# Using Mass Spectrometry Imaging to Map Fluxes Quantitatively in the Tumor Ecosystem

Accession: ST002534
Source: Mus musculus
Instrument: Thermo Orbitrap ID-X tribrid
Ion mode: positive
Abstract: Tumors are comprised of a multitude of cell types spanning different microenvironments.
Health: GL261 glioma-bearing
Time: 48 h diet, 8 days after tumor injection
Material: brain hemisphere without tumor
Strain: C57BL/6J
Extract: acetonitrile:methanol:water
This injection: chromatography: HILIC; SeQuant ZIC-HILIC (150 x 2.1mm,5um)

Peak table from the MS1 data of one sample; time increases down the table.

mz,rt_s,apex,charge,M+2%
261.058,411,4.4e3,-,-
227.110,413,5.8e4,1,-
497.142,413,4.0e4,-,-
177.106,413,3.7e4,-,-
498.145,413,2.5e4,-,-
112.051,413,2.3e4,-,-
496.138,413,2.2e4,-,-
176.961,413,2.2e4,-,-
190.107,413,2.2e4,-,-
495.135,413,1.3e4,-,-
249.096,413,1.3e4,-,-
493.128,413,1.3e4,-,-
95.060,413,1.2e4,-,-
325.106,413,1.1e4,-,-
260.081,413,1.0e4,-,-
181.108,413,9.7e3,-,-
511.097,413,9.5e3,-,-
276.119,413,8.9e3,-,-
284.141,413,8.2e3,-,-
209.103,413,7.6e3,-,-
166.085,413,7.0e3,-,-
776.559,413,6.5e3,-,-
665.583,413,4.9e3,-,-
138.066,413,4.6e3,-,-
198.086,413,3.8e3,-,-
159.074,415,4.1e4,-,-
234.077,415,1.1e4,-,-
115.087,415,9.3e3,-,-
564.093,417,6.7e4,-,-
102.127,417,5.8e4,-,-
348.071,417,2.4e4,-,-
113.071,417,1.8e4,-,-
138.091,417,1.8e4,-,-
124.087,417,8.2e3,-,-
73.047,417,7.3e3,-,-
106.052,417,6.7e3,-,-
84.044,417,6.6e3,-,-
309.129,417,5.5e3,-,-
563.089,419,5.7e4,-,-
176.100,419,5.1e4,-,-
160.080,419,5.0e4,-,-
568.106,419,4.8e4,-,-
569.109,419,4.6e4,-,-
582.061,419,2.7e4,1,-
587.078,419,2.5e4,-,-
170.092,419,1.1e4,-,-
565.078,419,9.0e3,-,-
592.095,419,8.5e3,-,-
353.087,419,6.8e3,-,-
178.993,419,6.0e3,-,-
137.045,420,7.0e4,-,-
282.156,420,4.0e4,-,-
204.087,420,3.1e4,-,-
761.589,420,2.3e4,-,-
151.071,420,1.7e4,-,-
158.154,420,1.4e4,-,-
95.060,420,1.1e4,-,-
210.107,420,9.9e3,-,-
131.118,420,9.2e3,-,-
245.062,420,9.1e3,-,-
278.143,420,8.9e3,-,-
619.126,420,8.6e3,-,-
482.198,420,8.2e3,-,-
89.060,420,6.2e3,-,-
114.055,420,6.1e3,-,-
213.073,420,5.8e3,-,-
241.049,420,5.6e3,-,-
222.149,420,5.4e3,-,-
152.056,420,4.9e3,-,-
110.060,420,3.5e3,-,-
608.089,422,6.5e4,1,14
616.116,422,5.9e4,1,18
280.150,422,3.0e4,-,-
281.153,422,2.9e4,-,-
153.077,422,2.7e4,-,-
614.109,422,2.7e4,-,-
130.159,422,2.2e4,-,-
336.140,422,2.2e4,-,-
615.113,422,2.0e4,-,-
279.146,422,1.9e4,-,-
166.086,422,1.9e4,-,-
212.113,422,1.8e4,-,-
190.107,422,1.6e4,-,-
371.036,422,1.5e4,-,-
87.044,422,1.4e4,-,-
212.043,422,1.4e4,-,-
623.140,422,1.3e4,-,-
613.106,422,1.2e4,-,-
133.074,422,1.2e4,-,-
624.143,422,1.2e4,1,-
622.136,422,1.1e4,-,-
126.022,422,1.1e4,-,-
277.140,422,1.1e4,-,-
621.132,422,9.8e3,-,-
612.103,422,9.2e3,-,-
792.554,422,8.9e3,1,-
132.102,422,8.0e3,-,-
620.129,422,7.6e3,-,-
611.099,422,7.4e3,-,-
206.154,422,5.3e3,-,-
240.142,422,4.5e3,-,-
159.113,422,3.4e3,-,-
405.009,422,3.2e3,-,-
98.060,422,2.7e3,-,-
142.025,424,3.1e4,-,-
176.971,424,2.6e4,-,-
353.068,424,1.5e4,-,-
352.064,424,1.4e4,-,-
121.086,424,1.2e4,-,-
148.072,424,9.3e3,-,-
235.092,424,7.1e3,-,-
836.544,424,5.6e3,-,-
262.103,424,4.9e3,-,-
393.329,424,4.7e3,-,-
116.037,424,3.9e3,-,-
127.087,424,2.6e3,-,-
354.071,426,6.8e4,1,24
156.075,426,4.7e4,-,-
164.008,426,2.5e4,-,-
615.155,426,1.7e4,-,-
143.029,426,1.2e4,-,-
86.096,426,1.0e4,-,-
357.081,426,8.8e3,-,-
227.132,426,7.7e3,-,-
144.065,426,5.7e3,-,-
618.165,426,5.1e3,-,-
224.103,426,4.9e3,-,-
180.100,426,4.9e3,-,-
790.623,426,4.5e3,-,-
194.103,426,4.5e3,-,-
241.130,428,7.8e4,1,15
146.980,428,6.1e4,-,-
336.894,428,4.9e4,-,-
379.936,428,4.3e4,-,-
245.143,428,2.9e4,-,-
137.044,428,2.6e4,-,-
244.140,428,2.2e4,-,-
93.045,428,2.1e4,-,-
490.074,428,2.0e4,-,-
158.154,428,1.8e4,-,-
223.119,428,1.5e4,-,-
495.090,428,1.4e4,-,-
123.964,428,1.2e4,-,-
438.842,428,9.3e3,-,-
106.052,428,8.4e3,-,-
138.055,428,7.0e3,-,-
179.096,428,6.9e3,-,-
654.771,428,6.5e3,-,-
245.042,428,6.1e3,-,-
123.080,428,5.6e3,-,-
141.059,428,5.3e3,-,-
96.044,428,5.1e3,-,-
90.021,428,4.2e3,-,-
459.903,430,7.6e4,-,-
416.861,430,5.6e4,-,-
98.984,430,4.4e4,-,-
502.945,430,3.6e4,-,-
143.030,430,3.2e4,-,-
88.111,430,3.1e4,-,-
116.143,430,3.0e4,-,-
110.070,430,2.6e4,-,-
196.961,430,1.2e4,-,-
435.957,430,1.1e4,-,-
381.022,430,8.9e3,-,-
514.837,430,7.5e3,-,-
261.985,430,7.2e3,-,-
533.934,430,7.0e3,-,-
317.990,430,5.5e3,-,-
392.915,430,5.3e3,-,-
164.008,432,3.2e4,-,-
136.062,432,3.0e4,-,-
105.045,432,2.5e4,-,-
424.065,432,2.1e4,-,-
105.073,432,1.6e4,-,-
240.003,432,1.6e4,-,-
240.156,432,1.5e4,-,-
428.026,432,1.5e4,-,-
147.076,432,1.4e4,-,-
337.980,432,1.4e4,-,-
238.149,432,1.4e4,-,-
239.153,432,1.3e4,-,-
144.033,432,1.3e4,-,-
130.050,432,1.2e4,-,-
131.053,432,1.2e4,-,-
148.080,432,1.2e4,-,-
215.102,432,1.1e4,-,-
305.027,432,1.0e4,-,-
545.988,432,9.1e3,-,-
384.150,432,8.9e3,-,-
144.031,432,7.2e3,-,-
87.063,432,6.8e3,-,-
557.880,432,6.8e3,-,-
481.884,432,6.6e3,-,-
600.922,432,6.5e3,-,-
198.076,432,5.0e3,-,-
282.118,432,4.8e3,-,-
172.072,432,4.2e3,-,-
142.021,432,3.9e3,-,-
710.074,432,3.6e3,-,-
432.050,433,3.6e4,-,-
